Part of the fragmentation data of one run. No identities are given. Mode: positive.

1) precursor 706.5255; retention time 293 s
**70-100%** 706.5222
**0-10%** 133.0894; 179.1140; 184.0738; 221.1315; 277.2191; 646.3194

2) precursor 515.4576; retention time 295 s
**70-100%** 515.4589
**10-30%** 442.3648
**0-10%** 88.1122; 123.1155

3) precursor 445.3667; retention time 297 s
**70-100%** 428.3079
**30-70%** 316.1823; 445.3641
**10-30%** 210.1215; 278.2153; 315.1720
**0-10%** 133.0867

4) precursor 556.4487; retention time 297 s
**70-100%** 556.4474
**10-30%** 371.2305
**0-10%** 89.0619; 133.0868; 427.2952

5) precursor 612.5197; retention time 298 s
**70-100%** 612.5165
**10-30%** 315.1714; 315.1930; 427.3064
**0-10%** 133.0863; 209.1140; 483.3639

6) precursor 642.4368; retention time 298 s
**70-100%** 625.4147
**30-70%** 642.4410
**10-30%** 505.3520
**0-10%** 105.0702; 277.2245; 385.2912

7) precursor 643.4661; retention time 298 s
**70-100%** 643.4684
**10-30%** 626.4128
**0-10%** 59.0621; 105.0717; 506.3420; 625.4168

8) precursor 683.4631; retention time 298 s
**70-100%** 683.4630
**10-30%** 623.3081
**0-10%** 59.0606; 59.0707; 59.0769

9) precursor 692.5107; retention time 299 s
**70-100%** 692.5162
**0-10%** 179.1042

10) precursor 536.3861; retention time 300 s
**70-100%** 536.3876
**0-10%** 536.3088; 536.4673; 536.4886

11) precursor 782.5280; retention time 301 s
**70-100%** 782.5303
**30-70%** 184.0740
**10-30%** 641.4964
**0-10%** 133.0865; 342.2999; 342.3081; 385.2667; 623.4991; 641.4668; 764.5068

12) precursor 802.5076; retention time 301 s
**70-100%** 802.5028
**30-70%** 661.4962
**10-30%** 184.0727; 784.5795
**0-10%** 337.2782; 536.2467; 661.4509; 744.4330; 768.5709; 784.6151

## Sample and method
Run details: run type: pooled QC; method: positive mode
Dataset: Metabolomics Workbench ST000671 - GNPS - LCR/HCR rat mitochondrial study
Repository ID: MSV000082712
